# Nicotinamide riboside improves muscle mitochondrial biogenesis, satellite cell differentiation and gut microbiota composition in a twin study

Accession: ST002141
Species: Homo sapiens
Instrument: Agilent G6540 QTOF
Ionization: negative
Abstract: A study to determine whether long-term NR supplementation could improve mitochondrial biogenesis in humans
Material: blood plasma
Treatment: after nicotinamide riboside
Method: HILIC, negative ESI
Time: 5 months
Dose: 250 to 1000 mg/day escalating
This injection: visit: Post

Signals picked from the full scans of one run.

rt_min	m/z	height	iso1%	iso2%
11.14	687.000	1.0e3	-	-
11.14	879.005	9.5e2	-	-
11.14	298.995	8.8e2	-	-
11.14	252.991	8.5e2	-	-
11.14	330.994	8.1e2	-	-
11.15	444.991	1.3e3	-	-
11.15	226.995	1.1e3	-	-
11.15	847.004	1.1e3	-	-
11.15	748.993	8.5e2	-	-
11.15	887.003	8.1e2	-	-
11.16	262.996	1.2e3	-	-
11.16	517.000	1.2e3	-	-
11.16	644.999	1.2e3	-	-
11.16	731.001	1.0e3	-	-
11.16	855.008	9.6e2	-	-
11.16	775.002	9.4e2	-	-
11.16	791.006	9.0e2	-	-
11.16	273.000	8.7e2	-	-
11.16	925.011	8.4e2	-	-
11.16	895.005	8.3e2	-	-
11.17	637.003	1.2e3	-	-
11.17	639.006	1.1e3	-	-
11.17	512.993	1.1e3	-	-
11.17	551.000	1.1e3	-	-
11.17	460.993	1.1e3	-	-
11.17	809.003	1.0e3	-	-
11.17	312.991	1.0e3	-	-
11.17	260.998	9.6e2	-	-
11.17	231.004	9.5e2	-	-
11.17	688.997	8.6e2	-	-
11.17	865.011	8.4e2	-	-
11.18	584.998	1.2e3	-	-
11.18	733.002	1.1e3	-	-
11.18	354.998	1.1e3	-	-
11.18	753.013	1.0e3	-	-
11.18	807.008	1.0e3	-	-
11.18	552.994	9.9e2	-	-
11.18	787.000	9.6e2	-	-
11.18	694.994	9.4e2	-	-
11.18	955.005	8.5e2	-	-
11.19	709.002	1.3e3	-	-
11.19	240.991	1.2e3	-	-
11.19	574.996	1.2e3	-	-
11.19	737.005	1.1e3	-	-
11.19	701.006	9.7e2	-	-
11.19	723.002	9.7e2	-	-
11.19	939.010	8.2e2	-	-
11.19	278.992	8.2e2	-	-
11.20	496.997	1.3e3	-	-
11.20	540.997	1.2e3	-	-
11.20	280.986	1.1e3	-	-
11.20	769.004	1.1e3	-	-
11.20	640.997	1.0e3	-	-
11.20	535.001	1.0e3	-	-
11.20	623.005	9.9e2	-	-
11.20	862.997	8.1e2	-	-
11.20	864.996	8.0e2	-	-
11.21	478.996	1.2e3	-	-
11.21	579.004	1.1e3	-	-
11.21	494.996	1.1e3	-	-
11.21	651.004	1.1e3	-	-
11.21	598.999	1.0e3	-	-
11.21	717.002	1.0e3	-	-
11.21	429.000	1.0e3	-	-
11.21	761.001	1.0e3	-	-
11.21	304.998	9.8e2	-	-
11.21	797.015	9.4e2	-	-
11.21	399.002	9.3e2	-	-
11.21	993.006	8.1e2	-	-
11.22	434.993	1.3e3	-	-
11.22	661.003	1.2e3	-	-
11.22	373.000	1.2e3	-	-
11.22	749.003	1.1e3	-	-
11.22	689.006	1.0e3	-	-
11.22	328.994	9.5e2	-	-
11.22	921.007	8.5e2	-	-
11.23	533.004	1.2e3	-	-
11.23	230.989	1.1e3	-	-
11.23	346.990	9.5e2	-	-
11.24	629.000	1.2e3	-	-
11.24	669.003	1.1e3	-	-
11.24	696.996	1.0e3	-	-
11.24	797.002	9.4e2	-	-
11.24	280.999	9.3e2	-	-
11.24	902.999	9.0e2	-	-
11.24	985.017	8.9e2	-	-
11.24	721.009	8.7e2	-	-
11.24	817.002	8.7e2	-	-
11.25	909.004	9.7e2	-	-
11.25	889.006	9.3e2	-	-
11.25	362.995	9.1e2	-	-
11.25	266.992	9.1e2	-	-
11.25	825.002	8.9e2	-	-
11.26	551.003	1.2e3	-	-
11.26	406.993	1.2e3	-	-
11.26	302.993	1.1e3	-	-
11.26	539.001	1.1e3	-	-
11.26	863.006	1.0e3	-	-
11.26	627.003	9.9e2	-	-
11.26	843.010	9.6e2	-	-
11.26	298.996	8.9e2	-	-
11.26	833.003	8.7e2	-	-
11.26	899.011	8.3e2	-	-
11.27	402.993	1.3e3	-	-
11.27	675.002	1.2e3	-	-
11.27	681.002	1.2e3	-	-
11.27	667.000	1.1e3	-	-
11.27	845.001	1.1e3	-	-
11.27	526.994	1.1e3	-	-
11.27	286.988	1.0e3	-	-
11.27	242.989	9.9e2	-	-
11.27	779.012	9.7e2	-	-
11.27	831.007	8.9e2	-	-
11.28	607.003	1.2e3	-	-
11.28	747.005	1.2e3	-	-
11.28	505.000	1.2e3	-	-
11.28	404.996	1.2e3	-	-
11.28	639.000	1.2e3	-	-
11.28	274.992	1.1e3	-	-
11.28	320.996	1.1e3	-	-
11.28	434.999	1.0e3	-	-
11.28	813.004	9.5e2	-	-
11.28	740.998	9.5e2	-	-
11.28	700.997	9.0e2	-	-
11.28	951.008	8.2e2	-	-
11.28	891.002	8.2e2	-	-
11.29	650.998	1.2e3	-	-
11.29	380.998	1.1e3	-	-
11.29	542.995	1.1e3	-	-
11.29	659.004	1.0e3	-	-
11.29	849.007	9.6e2	-	-
11.29	718.998	9.4e2	-	-
11.29	883.007	9.2e2	-	-
11.29	289.002	8.7e2	-	-
11.29	795.006	8.7e2	-	-
11.29	873.012	8.3e2	-	-
11.30	412.995	1.3e3	-	-
11.30	837.003	1.3e3	-	-
11.30	548.999	1.2e3	-	-
11.30	571.003	1.1e3	-	-
11.30	937.010	1.0e3	-	-
11.30	608.998	9.9e2	-	-
11.30	905.005	8.8e2	-	-
11.31	394.994	1.3e3	-	-
11.31	535.002	1.1e3	-	-
11.31	765.002	1.1e3	-	-
11.31	657.002	1.0e3	-	-
11.31	223.000	9.6e2	-	-
11.31	399.002	9.2e2	-	-
11.31	885.009	8.8e2	-	-
11.33	578.998	1.1e3	-	-
11.33	494.994	1.1e3	-	-
11.33	322.991	1.0e3	-	-
11.33	841.008	1.0e3	-	-
11.34	448.996	1.2e3	-	-
11.34	593.001	1.2e3	-	-
11.34	558.998	1.2e3	-	-
11.34	683.004	9.8e2	-	-
11.34	514.995	8.6e2	-	-
11.35	414.994	1.3e3	-	-
11.35	637.003	1.3e3	-	-
11.35	753.009	1.2e3	-	-
11.35	505.002	1.1e3	-	-
11.35	775.000	1.0e3	-	-
11.35	994.997	8.1e2	-	-
11.36	424.993	1.2e3	-	-
11.36	655.001	1.2e3	-	-
11.36	877.003	9.4e2	-	-
11.36	744.998	9.3e2	-	-
11.37	416.999	1.3e3	-	-
11.38	595.000	1.2e3	-	-
11.38	544.996	1.1e3	-	-
11.38	362.989	1.1e3	-	-
11.38	484.992	1.1e3	-	-
11.38	827.006	1.1e3	-	-
11.38	366.989	1.0e3	-	-
11.38	781.003	1.0e3	-	-
11.38	278.991	9.2e2	-	-
11.39	697.005	1.2e3	-	-
11.39	643.000	1.1e3	-	-
11.39	428.994	1.1e3	-	-
11.39	575.003	9.9e2	-	-
11.39	682.995	9.4e2	-	-
11.39	735.002	9.1e2	-	-
11.39	835.007	8.9e2	-	-
11.39	764.998	8.3e2	-	-
11.39	979.008	8.1e2	-	-
11.40	570.996	1.2e3	-	-
11.40	791.003	1.1e3	-	-
11.40	640.994	1.1e3	-	-
11.40	691.000	1.1e3	-	-
11.40	651.007	1.0e3	-	-
11.40	386.988	1.0e3	-	-
11.40	752.994	8.1e2	-	-
11.41	538.991	1.1e3	-	-
11.41	240.991	1.1e3	-	-
11.41	444.996	1.1e3	-	-
11.41	733.001	1.0e3	-	-
11.41	785.005	9.9e2	-	-
11.42	410.991	1.3e3	-	-
11.42	448.999	1.2e3	-	-
11.42	258.999	1.2e3	-	-
11.42	338.998	1.2e3	-	-
11.42	871.007	1.2e3	-	-
11.42	352.998	1.1e3	-	-
11.42	961.016	9.4e2	-	-
11.42	661.007	9.1e2	-	-
11.42	119.036	8.8e2	-	-
11.42	176.998	8.7e2	-	-
11.42	831.010	8.2e2	-	-
11.43	789.004	1.2e3	-	-
11.43	670.999	1.2e3	-	-
11.43	320.998	1.2e3	-	-
11.43	552.996	1.1e3	-	-
11.43	801.004	1.0e3	-	-
11.43	893.010	1.0e3	-	-
11.43	867.002	9.6e2	-	-
11.43	254.988	9.1e2	-	-
11.44	665.001	1.3e3	-	-
11.44	504.995	1.3e3	-	-
11.44	589.000	1.2e3	-	-
11.44	614.997	1.2e3	-	-
11.44	312.989	1.1e3	-	-
11.44	815.007	1.0e3	-	-
11.44	371.000	9.1e2	-	-
11.45	398.997	1.2e3	-	-
11.45	508.990	1.2e3	-	-
11.45	673.002	1.1e3	-	-
11.45	797.006	1.0e3	-	-
11.45	252.987	9.4e2	-	-
11.46	400.996	1.3e3	-	-
11.46	569.002	1.2e3	-	-
11.46	853.006	9.4e2	-	-
11.46	841.002	9.2e2	-	-
11.46	906.994	8.2e2	-	-
11.47	306.998	1.3e3	-	-
11.47	444.993	1.3e3	-	-
11.47	392.996	1.3e3	-	-
11.47	763.004	9.8e2	-	-
11.47	236.980	9.7e2	-	-
11.47	591.002	9.3e2	-	-
11.47	779.003	8.9e2	-	-
11.48	230.988	1.3e3	-	-
11.48	649.002	1.2e3	-	-
11.48	799.004	1.2e3	-	-
11.48	661.000	1.2e3	-	-
11.48	446.995	1.1e3	-	-
11.48	553.001	1.1e3	-	-
11.48	975.009	8.5e2	-	-
11.49	765.003	1.2e3	-	-
11.49	344.985	1.1e3	-	-
11.49	593.003	1.0e3	-	-
11.49	284.996	1.0e3	-	-
11.49	781.012	9.9e2	-	-
11.50	310.995	8.8e2	-	-
11.50	863.007	8.6e2	-	-
11.51	316.990	1.2e3	-	-
11.51	476.992	1.1e3	-	-
11.51	605.003	1.1e3	-	-
11.51	623.005	1.1e3	-	-
11.51	855.007	9.4e2	-	-
11.52	340.995	1.2e3	-	-
11.52	424.998	1.1e3	-	-
11.52	556.999	9.8e2	-	-
11.52	719.011	9.1e2	-	-
11.53	515.000	1.2e3	-	-
11.53	751.005	1.2e3	-	-
11.53	689.001	1.1e3	-	-
11.53	567.002	1.1e3	-	-
11.53	707.001	1.1e3	-	-
11.53	739.009	1.1e3	-	-
11.53	168.990	9.0e2	-	-
11.53	985.009	8.1e2	-	-
11.54	777.004	1.2e3	-	-
11.54	286.994	1.1e3	-	-
11.54	620.998	1.1e3	-	-
11.54	755.002	1.1e3	-	-
11.54	817.004	1.1e3	-	-
11.54	973.013	9.3e2	-	-
11.54	266.992	8.7e2	-	-
11.54	959.013	8.6e2	-	-
11.55	512.997	1.2e3	-	-
11.55	783.005	1.1e3	-	-
11.55	556.993	1.1e3	-	-
11.55	699.005	1.0e3	-	-
11.55	226.991	1.0e3	-	-
11.55	907.007	8.2e2	-	-
11.56	604.996	1.1e3	-	-
11.56	739.003	1.1e3	-	-
11.56	405.000	1.0e3	-	-
11.56	698.997	1.0e3	-	-
11.56	247.001	9.9e2	-	-
11.57	334.996	1.2e3	-	-
11.57	366.995	1.1e3	-	-
11.57	352.993	1.0e3	-	-
11.57	606.997	9.8e2	-	-
11.57	938.996	8.9e2	-	-
11.57	700.998	8.9e2	-	-
11.58	643.000	1.3e3	-	-
11.58	360.995	1.2e3	-	-
11.58	617.001	1.1e3	-	-
11.58	582.993	1.1e3	-	-
11.58	815.006	1.0e3	-	-
11.58	833.000	9.1e2	-	-
11.58	945.005	8.5e2	-	-
11.59	805.000	1.2e3	-	-
11.59	875.005	9.8e2	-	-
11.59	320.993	9.0e2	-	-
11.59	761.008	8.8e2	-	-
11.60	236.980	1.2e3	-	-
11.60	627.002	1.1e3	-	-
11.60	113.989	9.7e2	-	-
11.60	304.994	9.0e2	-	-
11.60	740.995	8.7e2	-	-
11.61	615.003	1.2e3	-	-
11.61	346.996	1.2e3	-	-
11.61	404.995	1.1e3	-	-
11.61	657.000	1.1e3	-	-
11.61	336.991	1.1e3	-	-
11.61	727.003	1.1e3	-	-
11.61	312.995	1.1e3	-	-
11.61	839.007	1.0e3	-	-
11.61	410.994	9.1e2	-	-
11.61	841.012	8.9e2	-	-
11.61	913.007	8.8e2	-	-
11.61	741.005	8.7e2	-	-
11.61	919.008	8.2e2	-	-
11.62	732.999	1.3e3	-	-
11.62	438.999	1.2e3	-	-
11.62	414.997	1.2e3	-	-
11.62	641.003	1.0e3	-	-
11.62	869.007	9.7e2	-	-
11.62	246.992	9.3e2	-	-
11.62	286.991	9.0e2	-	-
11.62	915.005	8.8e2	-	-
11.62	961.009	8.5e2	-	-
11.62	835.014	8.2e2	-	-
11.63	649.005	1.2e3	-	-
11.63	476.995	1.2e3	-	-
11.63	622.998	1.2e3	-	-
11.63	575.001	1.1e3	-	-
11.63	433.000	1.1e3	-	-
11.63	758.997	1.0e3	-	-
11.63	847.007	1.0e3	-	-
11.63	939.007	9.7e2	-	-
11.63	212.998	8.6e2	-	-
11.63	272.998	8.4e2	-	-
11.64	590.997	1.2e3	-	-
11.64	344.989	1.2e3	-	-
11.64	687.002	1.2e3	-	-
11.64	819.006	1.1e3	-	-
11.64	823.004	1.0e3	-	-
11.64	460.997	1.0e3	-	-
11.65	446.998	1.3e3	-	-
11.65	645.003	1.1e3	-	-
11.65	288.997	1.1e3	-	-
11.65	380.995	1.1e3	-	-
11.65	550.992	9.3e2	-	-
11.66	446.994	1.1e3	-	-
11.66	402.991	1.1e3	-	-
11.66	1033.992	1.1e3	-	-
11.66	798.993	8.1e2	-	-
11.67	579.003	1.1e3	-	-
11.67	312.989	9.4e2	-	-
11.67	795.009	9.4e2	-	-
11.67	813.008	9.4e2	47	-
11.67	851.006	9.3e2	-	-
11.67	1035.010	8.0e2	-	-
11.68	664.993	1.3e3	-	-
11.68	584.998	1.2e3	-	-
11.68	682.996	1.2e3	-	-
11.68	334.994	1.2e3	-	-
11.68	607.001	1.1e3	-	-
11.68	690.999	9.9e2	-	-
11.68	614.995	9.8e2	-	-
11.68	853.015	9.3e2	-	-
11.68	842.997	9.0e2	-	-
11.69	551.000	1.3e3	-	-
11.69	640.997	1.2e3	-	-
11.69	654.996	1.2e3	-	-
11.69	378.994	1.1e3	-	-
11.69	827.000	9.9e2	-	-
11.69	574.994	9.3e2	-	-
11.70	701.004	1.1e3	-	-
11.70	699.007	1.1e3	-	-
11.70	793.011	9.9e2	-	-
11.70	474.992	9.7e2	-	-
11.70	216.993	9.4e2	-	-
11.70	346.997	9.1e2	-	-
11.70	947.007	8.8e2	-	-
11.71	821.006	1.2e3	-	-
11.71	562.996	1.2e3	-	-
11.71	811.005	1.2e3	-	-
11.71	242.988	1.1e3	-	-
11.71	669.002	1.1e3	-	-
11.71	629.002	1.1e3	-	-
11.71	569.003	1.0e3	-	-
11.71	809.004	9.0e2	-	-
11.71	867.000	8.6e2	-	-
11.72	362.999	1.0e3	-	-
